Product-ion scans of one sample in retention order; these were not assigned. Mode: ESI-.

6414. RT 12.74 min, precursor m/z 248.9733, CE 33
79.9575 32
80.9654 32
93.0341 45
148.9737 28
166.9838 46
178.9819 28
202.0788 875
203.0869 452
205.1599 791
248.9734 999

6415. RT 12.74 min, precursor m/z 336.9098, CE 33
59.0139 107
79.9573 31
96.9601 151
202.0788 451
203.0864 212
254.8721 33
254.9067 999
255.2329 470
336.9052 198

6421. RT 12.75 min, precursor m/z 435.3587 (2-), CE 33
202.0788 672
203.0867 305
254.9065 46
370.8670 178
371.8643 34
374.8621 62
389.3531 170
392.8494 85
417.3482 146
435.3595 999

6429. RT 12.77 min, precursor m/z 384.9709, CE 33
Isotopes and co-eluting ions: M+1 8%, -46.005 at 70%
82.9074 29
168.9893 742
201.0707 31
202.0788 999
203.0867 525
225.9149 31
270.0840 36
313.2193 48
384.9741 52

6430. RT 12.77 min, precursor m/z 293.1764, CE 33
71.0137 36
96.9602 238
202.0788 289
203.0867 115
220.1472 179
221.1548 453
236.1053 348
274.8808 999
275.8793 80
293.1780 730

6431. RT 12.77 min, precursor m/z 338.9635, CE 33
170.0039 42
183.0120 999
202.0788 205
203.0865 123
214.9141 47
238.9500 141
256.9066 75
256.9607 238
278.9428 276
338.9630 120

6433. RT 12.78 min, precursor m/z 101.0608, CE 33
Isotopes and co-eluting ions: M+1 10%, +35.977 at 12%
57.0346 22
101.0608 999

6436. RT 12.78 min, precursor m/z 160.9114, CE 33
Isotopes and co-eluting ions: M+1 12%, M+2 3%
66.0098 62
116.9190 33
116.9284 156
142.9247 25
145.0260 101
160.9115 999

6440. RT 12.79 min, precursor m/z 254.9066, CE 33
154.9474 454
172.9579 439
183.1393 159
194.9395 63
202.0788 999
203.0863 524
254.9065 996

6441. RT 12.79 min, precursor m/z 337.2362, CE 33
59.0137 150
79.9572 20
96.9600 165
202.0788 451
203.0868 214
254.9064 999
255.2326 553
255.9066 50
272.9166 21
337.2391 339

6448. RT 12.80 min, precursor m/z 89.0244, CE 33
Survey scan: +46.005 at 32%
66.8507 67
68.6029 65
89.0244 999

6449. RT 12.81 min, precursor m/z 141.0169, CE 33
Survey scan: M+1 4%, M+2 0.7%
59.0138 999
141.0170 90

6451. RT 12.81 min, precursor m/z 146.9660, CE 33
61.9884 999
146.9660 119

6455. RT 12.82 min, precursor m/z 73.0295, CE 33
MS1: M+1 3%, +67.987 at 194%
72.9931 31
73.0295 999

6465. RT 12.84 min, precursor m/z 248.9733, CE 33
80.9651 32
166.9828 23
185.0005 38
189.1282 31
201.0706 30
202.0788 771
203.0868 365
205.1596 763
221.2128 28
248.9732 999

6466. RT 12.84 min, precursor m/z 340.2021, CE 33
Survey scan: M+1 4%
61.9883 88
183.0120 151
184.0155 119
202.0788 277
203.0865 143
239.9494 19
254.9065 26
257.9612 53
279.9439 58
340.2026 999

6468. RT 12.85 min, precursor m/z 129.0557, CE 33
85.0301 75
129.0557 999

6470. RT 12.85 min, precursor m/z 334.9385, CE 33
59.0138 125
96.9600 140
202.0788 412
203.0861 191
254.9066 999
255.2327 476

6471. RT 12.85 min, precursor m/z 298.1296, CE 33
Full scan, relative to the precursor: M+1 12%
80.9653 50
101.0611 44
151.0764 85
183.0132 62
184.0161 61
201.0699 47
202.0788 999
203.0867 457
254.1410 89
254.9070 134

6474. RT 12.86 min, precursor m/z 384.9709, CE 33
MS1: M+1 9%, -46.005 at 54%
72.9179 30
168.9895 637
202.0551 31
202.0788 999
203.0869 481
370.1190 30
384.9720 62

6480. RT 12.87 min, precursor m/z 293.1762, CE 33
71.0139 39
96.9601 277
202.0788 287
203.0866 128
220.1469 224
221.1546 458
236.1053 402
274.8809 999
275.8810 86
293.1780 867

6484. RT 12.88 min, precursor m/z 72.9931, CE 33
72.9932 24
73.0295 999

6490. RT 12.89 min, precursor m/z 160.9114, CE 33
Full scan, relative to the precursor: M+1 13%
66.0098 53
116.9283 117
118.0164 23
142.9247 21
145.0267 121
160.9114 999

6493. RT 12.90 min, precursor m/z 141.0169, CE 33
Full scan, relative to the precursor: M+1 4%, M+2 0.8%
59.0138 999
141.0170 96

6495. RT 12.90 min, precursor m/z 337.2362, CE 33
59.0138 129
96.9602 149
202.0788 336
203.0858 164
254.9067 999
255.2330 478
255.9067 54
337.2386 320

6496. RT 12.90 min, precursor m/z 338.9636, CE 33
183.0121 999
184.0196 47
197.0276 52
202.0788 205
203.0864 116
238.9507 138
256.9076 77
256.9609 250
278.9429 305
338.9630 113

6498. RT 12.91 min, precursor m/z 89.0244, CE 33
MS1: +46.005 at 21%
59.0139 88
85.7788 70
89.0244 999

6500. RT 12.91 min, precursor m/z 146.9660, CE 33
61.9884 999
119.0239 21
146.9659 109

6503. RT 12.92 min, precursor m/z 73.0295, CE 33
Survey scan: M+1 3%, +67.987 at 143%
72.9932 24
73.0295 999

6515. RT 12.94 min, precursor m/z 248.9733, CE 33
79.9574 52
93.0344 30
112.9859 22
189.1276 29
201.0725 25
202.0788 749
203.0862 343
205.1596 761
248.9730 999

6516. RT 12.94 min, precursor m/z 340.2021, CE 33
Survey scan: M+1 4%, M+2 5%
61.9884 114
183.0122 156
184.0155 112
202.0788 277
203.0868 120
239.9506 24
254.9065 34
257.9615 53
279.9429 56
340.2027 999

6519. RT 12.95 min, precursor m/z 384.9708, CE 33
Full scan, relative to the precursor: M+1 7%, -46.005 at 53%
57.0641 28
152.1810 26
168.9895 646
202.0585 25
202.0788 999
203.0868 484
313.2180 59
384.9734 50

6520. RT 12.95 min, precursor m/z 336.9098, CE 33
59.0138 117
79.9576 24
96.9601 158
202.0788 384
203.0863 196
236.8978 24
254.9066 999
255.2331 453
336.9070 189

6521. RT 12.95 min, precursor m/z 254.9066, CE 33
154.9474 533
172.9579 477
176.9294 58
183.1390 178
194.9403 78
202.0788 991
203.0862 481
254.9067 999

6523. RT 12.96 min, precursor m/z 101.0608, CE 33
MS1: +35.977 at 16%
74.0035 33
101.0608 999

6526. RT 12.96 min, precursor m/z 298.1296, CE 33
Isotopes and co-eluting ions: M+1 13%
101.0604 45
151.0764 129
167.0710 39
180.0668 41
183.0120 52
184.0158 59
202.0788 999
203.0862 530
254.1407 57
254.9059 105

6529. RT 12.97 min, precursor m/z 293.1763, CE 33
71.0139 48
96.9601 295
202.0788 330
203.0870 164
220.1470 216
221.1547 536
236.1054 447
274.8809 999
275.8809 58
293.1781 903

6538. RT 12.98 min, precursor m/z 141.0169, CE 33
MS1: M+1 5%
59.0138 999
141.0170 98

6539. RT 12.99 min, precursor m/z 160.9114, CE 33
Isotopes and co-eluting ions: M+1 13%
77.8715 22
116.9287 126
142.9252 26
145.0269 89
160.9115 999

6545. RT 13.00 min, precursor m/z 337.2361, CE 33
59.0138 151
96.9602 146
202.0788 393
203.0865 199
254.9066 999
255.2328 559
255.9070 58
337.2377 386

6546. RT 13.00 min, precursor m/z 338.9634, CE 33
183.0121 999
184.0203 54
202.0788 210
203.0861 95
214.9152 50
238.9505 145
256.9059 83
256.9607 232
278.9431 278
338.9630 97

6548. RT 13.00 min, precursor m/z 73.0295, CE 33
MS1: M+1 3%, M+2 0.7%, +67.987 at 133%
72.9932 16
73.0295 999

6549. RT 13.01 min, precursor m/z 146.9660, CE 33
61.9883 999
146.9659 112

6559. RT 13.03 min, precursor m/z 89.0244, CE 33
59.0139 72
76.9322 73
87.2438 76
89.0245 999

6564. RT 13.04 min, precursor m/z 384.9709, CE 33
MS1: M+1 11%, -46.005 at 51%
54.9299 38
168.9893 962
201.0713 45
202.0788 999
203.0859 486
220.9359 46
313.2193 39
384.9752 91

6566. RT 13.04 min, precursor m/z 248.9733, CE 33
61.9883 42
79.9568 28
166.9845 39
202.0568 50
202.0788 578
203.0859 271
205.1599 711
248.9733 999

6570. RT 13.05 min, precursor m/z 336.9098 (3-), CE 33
59.0139 126
96.9602 121
202.0788 261
203.0865 148
254.9066 999
255.2330 531
336.9085 258

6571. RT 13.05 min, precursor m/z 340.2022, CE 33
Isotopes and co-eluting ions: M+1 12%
61.9883 106
183.0122 146
184.0154 109
202.0788 183
203.0870 89
239.9506 28
254.9065 40
257.9597 54
279.9427 47
340.2027 999

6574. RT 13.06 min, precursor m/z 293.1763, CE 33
71.0138 46
96.9602 281
202.0788 204
203.0867 126
220.1470 224
221.1548 465
236.1057 384
274.8810 999
275.8800 59
293.1783 860

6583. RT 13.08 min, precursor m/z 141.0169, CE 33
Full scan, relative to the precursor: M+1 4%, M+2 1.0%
59.0139 999
141.0170 102

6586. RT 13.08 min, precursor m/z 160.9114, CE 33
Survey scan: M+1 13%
66.0099 41
116.9189 32
116.9283 146
118.0153 22
118.9074 23
142.9248 55
145.0266 137
160.9114 999

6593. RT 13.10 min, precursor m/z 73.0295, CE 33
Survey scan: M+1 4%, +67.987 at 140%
72.9932 22
73.0295 999

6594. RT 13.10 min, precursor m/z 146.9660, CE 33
61.9883 999
146.9660 122

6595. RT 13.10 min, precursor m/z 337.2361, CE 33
59.0139 138
96.9601 116
202.0788 338
203.0870 141
254.9066 999
255.2330 488
255.9059 70
337.2374 360

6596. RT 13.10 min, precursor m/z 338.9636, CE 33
183.0122 999
197.0282 51
202.0788 224
203.0866 123
214.9140 52
238.9506 124
256.9058 99
256.9607 235
278.9432 294
338.9635 120

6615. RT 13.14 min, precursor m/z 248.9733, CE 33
79.9574 41
184.9989 23
202.0788 564
203.0861 308
205.1598 652
248.9733 999

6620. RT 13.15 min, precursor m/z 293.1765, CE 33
71.0137 48
96.9600 309
202.0788 285
203.0864 132
220.1468 253
221.1546 463
236.1052 448
274.8807 999
275.8801 76
293.1778 947

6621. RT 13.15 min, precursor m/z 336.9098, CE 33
59.0138 122
96.9602 128
202.0788 248
203.0870 144
254.9065 999
255.2329 489
336.9077 196

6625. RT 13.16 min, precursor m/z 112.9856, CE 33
68.9958 999
112.9858 322

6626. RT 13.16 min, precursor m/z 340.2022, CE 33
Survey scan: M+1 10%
61.9883 107
183.0122 116
184.0157 117
202.0788 209
203.0862 102
239.9511 21
254.9058 36
257.9621 47
279.9424 46
340.2027 999

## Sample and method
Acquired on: Thermo Orbitrap Exploris 120
Run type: pooled QC
Run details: chromatography: HILIC; ACQUITY UPLC BEH Amide (150 x 2.1 mm, 1.7 μm); material: Colon
Dataset: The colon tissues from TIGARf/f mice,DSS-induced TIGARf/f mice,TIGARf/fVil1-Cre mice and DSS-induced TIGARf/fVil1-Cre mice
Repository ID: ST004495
